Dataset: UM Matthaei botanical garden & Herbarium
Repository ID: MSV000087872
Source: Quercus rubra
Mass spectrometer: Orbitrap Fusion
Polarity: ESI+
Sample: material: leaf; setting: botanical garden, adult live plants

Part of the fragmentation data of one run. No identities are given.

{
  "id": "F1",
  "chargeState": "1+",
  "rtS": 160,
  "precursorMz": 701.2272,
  "data": {"177.9913": 3, "207.0634": 4, "258.2487": 3, "334.9171": 5, "334.9570": 11, "355.1003": 90, "369.1161": 100}
}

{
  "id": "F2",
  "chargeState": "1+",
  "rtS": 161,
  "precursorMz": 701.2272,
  "data": {"334.9223": 6, "334.9626": 10, "347.1889": 3, "355.1000": 79, "369.1159": 100, "639.7910": 4}
}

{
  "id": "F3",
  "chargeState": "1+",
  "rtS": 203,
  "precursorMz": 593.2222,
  "data": {"54.0231": 3, "205.0470": 4, "334.9414": 10, "334.9817": 6, "381.1175": 4, "395.1298": 5, "409.7445": 3, "431.1695": 33, "507.7836": 4, "552.7222": 4, "593.2208": 100}
}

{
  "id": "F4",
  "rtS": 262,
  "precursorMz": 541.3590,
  "data": {"151.0755": 19, "152.0789": 9, "189.0912": 6, "190.0947": 5, "219.1019": 5, "220.1056": 5, "239.2007": 7, "251.2006": 17, "287.1279": 15, "288.1313": 28, "289.2527": 9, "307.2632": 20, "313.1436": 14, "314.1469": 31, "325.2736": 7, "331.1540": 40, "332.1575": 100, "343.2848": 5}
}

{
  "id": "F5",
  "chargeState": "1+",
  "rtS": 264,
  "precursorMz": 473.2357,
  "data": {"201.0369": 4, "203.0525": 3, "275.1618": 4, "357.1520": 100, "437.2146": 5, "455.2257": 20, "473.2404": 64}
}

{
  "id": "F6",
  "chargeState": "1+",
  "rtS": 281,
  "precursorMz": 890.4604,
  "data": {"121.9087": 4, "193.1226": 5, "219.1383": 22, "259.1549": 23, "267.1593": 60, "293.1758": 21, "326.1677": 5, "367.2275": 14, "385.2365": 18, "403.2484": 11, "433.2603": 5, "441.2632": 6, "451.2687": 16, "459.2745": 88, "477.2852": 100, "495.2936": 20, "501.2908": 5, "506.0636": 5}
}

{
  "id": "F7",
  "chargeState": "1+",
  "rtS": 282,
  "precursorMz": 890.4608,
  "data": {"193.1219": 7, "204.1555": 5, "219.1378": 21, "259.1540": 16, "267.1590": 63, "293.1747": 13, "349.2155": 5, "367.2268": 10, "385.2378": 17, "403.2459": 7, "417.9872": 6, "433.2560": 5, "441.2731": 5, "451.2703": 8, "459.2745": 82, "477.2853": 100, "495.2967": 18, "567.2972": 6}
}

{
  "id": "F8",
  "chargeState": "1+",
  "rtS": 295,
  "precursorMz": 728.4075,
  "data": {"139.1118": 4, "191.1430": 4, "193.1226": 7, "219.1381": 40, "259.1544": 33, "267.1327": 4, "267.1592": 43, "293.1745": 29, "367.2270": 16, "385.2374": 24, "403.2478": 11, "433.2610": 6, "441.2648": 6, "451.2678": 13, "459.2741": 73, "477.2850": 100, "495.2956": 23, "501.2840": 5}
}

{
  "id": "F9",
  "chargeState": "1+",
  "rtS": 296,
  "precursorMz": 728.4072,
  "data": {"109.0650": 4, "139.1118": 4, "191.1432": 8, "193.1224": 9, "219.1381": 41, "259.1542": 40, "267.1593": 50, "293.1747": 31, "349.2174": 8, "367.2256": 16, "385.2376": 30, "403.2473": 18, "433.2571": 6, "441.2635": 4, "451.2699": 13, "459.2741": 85, "477.2849": 100, "495.2953": 21}
}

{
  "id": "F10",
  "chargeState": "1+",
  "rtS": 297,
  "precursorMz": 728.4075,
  "data": {"109.0649": 4, "191.1434": 7, "193.1228": 6, "219.1381": 36, "259.1542": 33, "267.1594": 50, "273.1487": 4, "293.1752": 27, "349.2169": 4, "367.2272": 15, "385.2380": 29, "403.2499": 11, "433.2570": 3, "441.2636": 5, "451.2695": 11, "459.2743": 92, "477.2852": 100, "495.2959": 19}
}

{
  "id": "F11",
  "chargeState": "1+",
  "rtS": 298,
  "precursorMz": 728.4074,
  "data": {"109.0650": 4, "189.1127": 4, "191.1438": 4, "193.1223": 5, "219.1382": 34, "259.1544": 29, "267.1591": 46, "293.1749": 23, "349.2169": 4, "357.2415": 4, "367.2260": 21, "385.2382": 31, "403.2483": 14, "441.2638": 8, "451.2700": 10, "459.2747": 90, "477.2851": 100, "495.2947": 20}
}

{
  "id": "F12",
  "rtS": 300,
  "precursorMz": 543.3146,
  "data": {"203.0532": 1, "272.1456": 2, "273.1533": 2, "281.1512": 4, "282.1587": 4, "363.2510": 3, "371.2043": 10, "381.1309": 1, "399.2363": 1, "534.3245": 1, "543.3146": 100}
}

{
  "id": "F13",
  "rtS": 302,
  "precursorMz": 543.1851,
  "data": {"95.0861": 3, "128.0136": 3, "147.1160": 4, "181.0454": 4, "281.1500": 29, "282.1574": 13, "363.2519": 13, "371.2057": 9, "381.1289": 5, "452.7941": 8, "453.2960": 5, "499.2495": 5, "513.3002": 4, "525.3015": 5, "527.1882": 4, "543.1788": 100}
}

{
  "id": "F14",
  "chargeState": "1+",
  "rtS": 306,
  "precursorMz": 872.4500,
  "data": {"148.0440": 3, "193.1229": 17, "211.1333": 14, "267.1593": 100, "267.1883": 5, "285.1705": 15, "302.7324": 3, "335.0984": 3, "349.2150": 4, "367.2276": 13, "385.2377": 11, "433.2596": 12, "441.2640": 5, "459.2744": 65, "459.3385": 3, "477.2851": 42, "746.3506": 4}
}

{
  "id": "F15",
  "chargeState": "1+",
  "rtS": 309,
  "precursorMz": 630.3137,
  "data": {"127.0395": 4, "131.0493": 100, "163.0755": 90, "217.1225": 9, "235.1340": 11, "253.1420": 10}
}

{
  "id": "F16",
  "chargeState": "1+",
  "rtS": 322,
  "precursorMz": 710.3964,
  "data": {"81.0343": 4, "111.0807": 3, "175.1116": 4, "193.1225": 25, "211.1331": 23, "267.1592": 100, "285.1699": 19, "349.2155": 5, "367.2256": 11, "385.2378": 12, "433.2586": 12, "441.2635": 5, "459.2746": 51, "477.2850": 35}
}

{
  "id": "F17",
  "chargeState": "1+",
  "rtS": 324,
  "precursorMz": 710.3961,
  "data": {"81.0341": 5, "83.0862": 4, "175.1118": 3, "193.1225": 22, "211.1329": 18, "267.1592": 100, "285.1699": 21, "349.2172": 4, "367.2266": 11, "385.2380": 9, "403.2497": 3, "433.2588": 11, "441.2649": 4, "459.2742": 53, "477.2850": 36}
}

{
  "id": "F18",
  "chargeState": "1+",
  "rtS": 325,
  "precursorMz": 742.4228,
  "data": {"189.1119": 4, "193.1225": 7, "219.1380": 11, "259.1536": 8, "267.1592": 47, "273.1479": 4, "293.1742": 8, "349.2159": 5, "367.2267": 18, "385.2376": 25, "403.2473": 10, "441.2660": 8, "459.2741": 100, "477.2847": 82, "491.3011": 9, "495.2964": 7}
}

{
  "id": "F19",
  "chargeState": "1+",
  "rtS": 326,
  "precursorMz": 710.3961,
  "data": {"81.0342": 5, "83.0861": 3, "175.1117": 3, "193.1226": 25, "211.1332": 19, "249.1483": 3, "267.1593": 100, "285.1700": 20, "349.2174": 3, "367.2267": 11, "385.2375": 11, "433.2578": 14, "441.2639": 4, "459.2746": 50, "477.2851": 40}
}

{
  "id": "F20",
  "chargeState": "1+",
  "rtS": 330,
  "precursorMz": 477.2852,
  "data": {"81.0341": 14, "97.1017": 12, "125.0963": 24, "147.1169": 13, "189.1123": 28, "193.1225": 37, "227.1268": 16, "233.1537": 18, "267.1592": 31, "273.1488": 21, "339.2321": 12, "349.2160": 21, "357.2423": 18, "367.2268": 57, "385.2374": 100, "403.2480": 34, "459.2741": 91, "477.2905": 57}
}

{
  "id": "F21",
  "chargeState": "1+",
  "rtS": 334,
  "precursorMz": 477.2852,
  "data": {"81.0341": 17, "81.0705": 13, "83.0863": 15, "105.0704": 11, "107.0861": 11, "125.0967": 25, "147.1168": 22, "189.1124": 28, "193.1228": 36, "233.1537": 19, "267.1595": 31, "273.1489": 19, "339.2320": 12, "349.2162": 26, "367.2270": 60, "385.2378": 100, "403.2477": 36, "459.2743": 86}
}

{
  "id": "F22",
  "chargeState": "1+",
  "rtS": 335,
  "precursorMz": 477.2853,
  "data": {"81.0342": 18, "81.0707": 15, "97.1016": 13, "125.0963": 22, "133.1016": 11, "147.1169": 20, "175.1119": 11, "189.1128": 29, "193.1222": 35, "233.1539": 23, "267.1591": 23, "273.1493": 15, "339.2330": 10, "349.2186": 17, "367.2267": 51, "385.2378": 100, "403.2480": 27, "459.2746": 85}
}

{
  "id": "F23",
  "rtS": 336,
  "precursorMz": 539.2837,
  "data": {"126.8901": 1, "162.9815": 1, "174.0445": 1, "376.2156": 2, "377.2292": 19, "477.2818": 13, "495.2169": 3, "521.3018": 5, "539.2786": 100}
}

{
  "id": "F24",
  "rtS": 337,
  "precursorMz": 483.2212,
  "data": {"79.0548": 1, "81.0703": 1, "97.0649": 1, "163.0395": 2, "173.0237": 1, "215.0704": 8, "241.0860": 10, "259.0713": 1, "259.0967": 16, "273.1122": 25, "291.1218": 2, "483.2176": 100}
}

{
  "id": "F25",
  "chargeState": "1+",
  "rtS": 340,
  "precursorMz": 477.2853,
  "data": {"125.0964": 20, "147.1171": 19, "175.1123": 19, "189.1128": 29, "193.1228": 33, "227.1276": 17, "233.1525": 26, "267.1589": 23, "273.1490": 18, "311.1101": 23, "349.2161": 16, "355.0985": 33, "367.2274": 48, "385.2375": 100, "403.2479": 24, "433.1486": 39, "459.2734": 83, "477.2911": 70}
}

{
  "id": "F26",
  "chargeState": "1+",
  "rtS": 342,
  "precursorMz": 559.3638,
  "data": {"81.0341": 40, "81.0705": 41, "83.0861": 30, "109.1016": 29, "119.0858": 28, "125.0963": 26, "133.1014": 31, "147.1173": 52, "175.1118": 28, "193.1228": 65, "227.1279": 25, "267.1590": 58, "275.2008": 100, "349.2385": 38, "449.3053": 25, "467.3150": 35, "541.3524": 81, "559.3583": 98}
}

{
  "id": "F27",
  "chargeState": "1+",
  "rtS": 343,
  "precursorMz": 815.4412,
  "data": {"60.9401": 2, "69.0341": 2, "93.0230": 1, "268.2273": 2, "359.1731": 2, "487.2156": 11, "487.5071": 2, "569.2919": 11, "771.4191": 3, "815.4404": 100}
}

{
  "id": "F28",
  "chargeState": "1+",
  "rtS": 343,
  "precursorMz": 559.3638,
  "data": {"81.0342": 47, "81.0704": 41, "83.0861": 26, "107.0858": 29, "119.0859": 25, "133.1015": 32, "145.1013": 25, "147.1170": 46, "149.0964": 26, "193.1223": 53, "227.1278": 35, "267.1595": 59, "275.2010": 100, "299.2009": 25, "349.2390": 32, "467.3154": 39, "541.3542": 88, "559.3574": 97}
}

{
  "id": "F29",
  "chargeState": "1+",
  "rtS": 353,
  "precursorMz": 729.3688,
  "data": {"99.0295": 1, "106.0978": 1, "177.8814": 1, "193.1228": 3, "216.9281": 2, "244.2946": 1, "283.0609": 2, "283.1525": 2, "335.0953": 2, "469.2052": 14, "496.5430": 2, "501.2317": 14, "577.1674": 1, "592.6357": 1, "670.4169": 1, "729.3672": 100}
}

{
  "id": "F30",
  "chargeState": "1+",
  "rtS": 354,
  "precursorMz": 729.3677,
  "data": {"91.0397": 1, "176.0138": 1, "185.0490": 1, "249.8240": 1, "267.1593": 1, "283.1229": 1, "283.1518": 2, "469.2051": 14, "501.2313": 15, "639.2982": 1, "729.3668": 100}
}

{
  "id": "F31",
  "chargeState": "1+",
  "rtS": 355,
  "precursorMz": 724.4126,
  "data": {"81.0342": 6, "193.1224": 26, "211.1332": 18, "267.1593": 100, "273.1484": 3, "285.1696": 18, "349.2139": 3, "367.2272": 10, "385.2382": 9, "403.2464": 4, "433.2592": 13, "441.2660": 5, "459.2741": 66, "477.2861": 37}
}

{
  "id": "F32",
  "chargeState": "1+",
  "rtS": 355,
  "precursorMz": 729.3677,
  "data": {"61.9533": 1, "67.0550": 1, "193.1210": 1, "211.1331": 1, "283.1523": 2, "354.3032": 1, "469.2048": 16, "501.2316": 11, "543.0829": 1, "567.3159": 1, "639.3000": 1, "729.3668": 100}
}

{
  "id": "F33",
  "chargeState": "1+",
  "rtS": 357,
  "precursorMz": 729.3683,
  "data": {"82.0061": 5, "113.0495": 5, "469.2015": 13, "501.2264": 11, "581.0690": 6, "688.3041": 6, "729.3675": 100}
}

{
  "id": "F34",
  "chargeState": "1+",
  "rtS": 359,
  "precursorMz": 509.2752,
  "data": {"81.0341": 28, "83.0862": 24, "95.0497": 15, "111.0808": 15, "119.0859": 12, "133.1013": 40, "147.1172": 15, "151.1118": 19, "161.0962": 25, "175.1116": 20, "179.1068": 19, "189.0921": 17, "189.1130": 13, "193.1225": 81, "211.1330": 90, "225.1124": 22, "267.1588": 13, "509.2792": 100}
}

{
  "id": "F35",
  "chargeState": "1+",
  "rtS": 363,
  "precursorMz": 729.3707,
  "data": {"51.0475": 3, "57.9508": 4, "118.0798": 4, "351.8896": 5, "465.4654": 5, "469.2025": 13, "501.2322": 13, "729.3681": 100}
}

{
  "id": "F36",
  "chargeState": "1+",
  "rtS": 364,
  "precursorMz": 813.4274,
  "data": {"98.1083": 3, "129.9497": 4, "168.8511": 3, "267.1591": 5, "311.9970": 4, "316.1805": 4, "357.2757": 4, "398.3675": 4, "429.4435": 4, "444.3379": 4, "487.2139": 11, "567.2760": 11, "650.4864": 4, "813.4247": 100}
}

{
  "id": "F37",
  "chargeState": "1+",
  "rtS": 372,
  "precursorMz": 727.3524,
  "data": {"123.0182": 4, "256.7469": 4, "275.2945": 4, "350.3173": 5, "467.1888": 17, "501.2282": 19, "727.3504": 100}
}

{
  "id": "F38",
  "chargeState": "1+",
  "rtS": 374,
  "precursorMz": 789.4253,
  "data": {"55.9999": 2, "62.0740": 2, "124.9695": 2, "153.8139": 2, "185.1713": 2, "454.5354": 2, "487.2167": 14, "508.0538": 2, "543.2798": 16, "638.4974": 2, "653.0421": 3, "745.3959": 3, "789.4254": 100}
}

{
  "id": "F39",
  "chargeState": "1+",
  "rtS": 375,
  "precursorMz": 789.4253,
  "data": {"136.0306": 2, "138.8312": 2, "147.9458": 2, "157.9606": 2, "291.0248": 2, "300.7240": 2, "352.2656": 2, "487.2144": 14, "543.2789": 15, "638.0777": 2, "771.4086": 3, "789.4255": 100}
}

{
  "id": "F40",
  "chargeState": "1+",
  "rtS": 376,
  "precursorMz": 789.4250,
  "data": {"289.0175": 3, "325.2008": 3, "392.7525": 2, "487.2133": 12, "533.4997": 2, "543.2795": 14, "581.5552": 2, "627.9972": 3, "663.0496": 3, "664.7240": 2, "745.3984": 3, "765.7845": 3, "771.4078": 3, "789.4246": 100}
}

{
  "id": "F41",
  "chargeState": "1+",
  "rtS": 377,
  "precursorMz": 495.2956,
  "data": {"81.0706": 17, "93.0705": 15, "107.0860": 19, "109.0652": 44, "121.1012": 38, "131.0859": 17, "139.1117": 24, "191.1432": 33, "219.1380": 100, "259.1540": 71, "293.1755": 58, "367.2258": 19, "385.2372": 22, "403.2479": 22, "441.2631": 19, "459.2744": 18, "477.2865": 42, "495.2993": 52}
}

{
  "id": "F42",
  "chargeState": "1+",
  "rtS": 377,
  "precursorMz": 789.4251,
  "data": {"107.0278": 1, "108.0700": 2, "147.1737": 1, "169.8713": 2, "387.9906": 2, "487.2148": 12, "543.2788": 12, "679.8548": 2, "745.3993": 3, "771.4074": 4, "789.4244": 100}
}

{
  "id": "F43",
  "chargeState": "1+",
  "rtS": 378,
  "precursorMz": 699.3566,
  "data": {"160.0585": 6, "161.1172": 4, "213.8822": 5, "312.1967": 5, "335.0394": 9, "335.0741": 11, "487.2179": 10, "556.7006": 6, "699.3554": 100}
}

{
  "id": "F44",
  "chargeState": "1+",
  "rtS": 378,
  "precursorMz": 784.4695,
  "data": {"184.0729": 16, "219.1380": 35, "259.1536": 38, "267.1585": 35, "293.1759": 33, "325.1454": 7, "335.0988": 11, "335.1317": 11, "385.2375": 22, "403.2505": 9, "438.3869": 7, "451.2724": 12, "459.2740": 79, "477.2856": 100, "495.2966": 19, "621.9194": 9, "670.3998": 8, "670.5013": 9}
}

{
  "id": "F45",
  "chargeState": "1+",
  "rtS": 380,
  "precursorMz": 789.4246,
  "data": {"96.0544": 1, "128.0792": 1, "248.7221": 1, "269.1357": 1, "443.1915": 1, "469.2081": 1, "487.2152": 13, "543.2790": 11, "575.1974": 1, "596.5815": 1, "745.4049": 3, "747.6245": 1, "771.4084": 2, "789.4246": 100}
}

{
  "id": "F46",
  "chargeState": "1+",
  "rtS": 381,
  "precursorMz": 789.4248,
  "data": {"196.0804": 1, "353.0611": 1, "464.0857": 2, "469.2029": 2, "487.2169": 13, "543.2769": 11, "745.3981": 2, "771.4175": 2, "789.4246": 100}
}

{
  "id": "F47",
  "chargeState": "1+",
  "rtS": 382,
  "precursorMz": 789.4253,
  "data": {"90.1158": 2, "108.0602": 2, "146.1245": 2, "487.2160": 13, "543.2789": 11, "727.3015": 2, "745.3928": 3, "789.4246": 100}
}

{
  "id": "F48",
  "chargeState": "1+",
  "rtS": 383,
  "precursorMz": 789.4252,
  "data": {"92.0233": 2, "130.0993": 2, "258.0558": 2, "298.8026": 3, "360.2278": 3, "487.2163": 10, "502.2362": 3, "538.2870": 3, "543.2783": 11, "789.4242": 100}
}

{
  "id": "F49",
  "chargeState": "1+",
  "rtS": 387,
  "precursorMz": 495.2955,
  "data": {"81.0706": 20, "107.0860": 22, "109.0653": 39, "121.1017": 40, "131.0856": 18, "135.0805": 21, "139.1117": 23, "173.1328": 18, "191.1433": 30, "219.1382": 100, "259.1540": 67, "293.1749": 48, "333.2067": 27, "367.2278": 22, "385.2367": 33, "441.2646": 22, "459.2741": 22, "477.2864": 49}
}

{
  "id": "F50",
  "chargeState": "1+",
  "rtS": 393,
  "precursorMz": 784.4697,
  "data": {"77.9598": 6, "147.0442": 21, "184.0735": 17, "191.1428": 9, "195.1461": 7, "219.1381": 36, "259.1541": 35, "267.1590": 33, "293.1748": 24, "363.9748": 6, "367.2264": 20, "385.2372": 20, "441.2656": 10, "451.2680": 13, "459.2754": 87, "477.2859": 100, "495.2959": 18}
}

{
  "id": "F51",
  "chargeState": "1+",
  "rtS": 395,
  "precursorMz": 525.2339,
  "data": {"97.0653": 76, "163.0390": 36, "203.0529": 6, "215.0707": 27, "259.0967": 100, "315.1594": 5, "333.1693": 46, "345.2404": 7, "371.2037": 9}
}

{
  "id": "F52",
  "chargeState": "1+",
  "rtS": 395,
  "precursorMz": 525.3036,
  "data": {"97.0653": 22, "163.0391": 10, "203.0520": 2, "215.0701": 10, "259.0967": 32, "315.1594": 1, "333.1697": 15, "345.2409": 2, "367.1812": 2, "369.1531": 1, "371.2048": 17, "447.5114": 1, "525.3041": 100}
}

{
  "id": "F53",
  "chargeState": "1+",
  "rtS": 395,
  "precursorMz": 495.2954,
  "data": {"81.0704": 16, "107.0858": 15, "109.0653": 55, "121.1017": 17, "135.0806": 14, "139.1118": 23, "149.0967": 13, "173.1327": 18, "191.1434": 41, "219.1383": 100, "259.1541": 57, "293.1754": 50, "335.1041": 16, "367.2287": 17, "385.2373": 20, "403.2470": 17, "477.2847": 32, "495.2990": 85}
}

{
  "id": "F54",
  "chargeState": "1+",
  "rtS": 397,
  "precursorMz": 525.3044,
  "data": {"97.0653": 11, "163.0394": 6, "203.0534": 4, "215.0704": 5, "259.0969": 14, "333.1692": 6, "371.2043": 84, "525.3040": 100}
}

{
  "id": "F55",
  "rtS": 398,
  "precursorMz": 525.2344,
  "data": {"97.0653": 47, "163.0390": 27, "215.0705": 16, "259.0966": 100, "333.1698": 59, "335.1299": 4, "371.2043": 20, "488.2258": 3}
}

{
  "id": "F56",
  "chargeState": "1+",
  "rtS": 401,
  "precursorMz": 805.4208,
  "data": {"64.9146": 4, "82.9231": 7, "116.9054": 5, "142.0460": 5, "235.9388": 5, "259.7791": 4, "335.1242": 12, "335.1596": 6, "389.9492": 5, "413.1771": 10, "442.1174": 6, "463.8777": 4, "641.3090": 9, "670.5159": 6, "691.1377": 6, "715.3885": 100, "746.3438": 6, "805.4210": 7}
}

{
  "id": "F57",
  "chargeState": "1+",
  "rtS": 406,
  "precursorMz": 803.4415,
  "data": {"105.8993": 5, "240.0234": 6, "335.1045": 11, "335.1411": 12, "335.1921": 7, "543.2792": 23, "583.9089": 6, "664.8246": 7, "670.4329": 7, "746.3463": 7, "752.8468": 6, "803.4410": 100}
}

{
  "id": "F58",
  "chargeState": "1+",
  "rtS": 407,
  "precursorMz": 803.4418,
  "data": {"74.8826": 4, "78.9617": 4, "199.1820": 4, "206.7678": 4, "283.1534": 7, "335.1048": 4, "348.3705": 4, "355.1294": 5, "377.2852": 5, "501.2319": 15, "543.2793": 18, "728.7239": 5, "803.4395": 100}
}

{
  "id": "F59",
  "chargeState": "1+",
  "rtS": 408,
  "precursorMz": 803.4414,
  "data": {"60.9680": 4, "204.1958": 4, "492.3934": 5, "501.2298": 20, "543.2732": 9, "747.5953": 11, "795.1700": 4, "803.4398": 100}
}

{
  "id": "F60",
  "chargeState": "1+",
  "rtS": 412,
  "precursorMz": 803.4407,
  "data": {"82.9218": 5, "115.8765": 4, "118.0585": 5, "161.9047": 5, "267.1575": 6, "335.0974": 6, "335.1318": 14, "448.3813": 5, "501.2372": 9, "543.2784": 12, "549.5652": 6, "670.4491": 8, "746.2932": 8, "803.4391": 100}
}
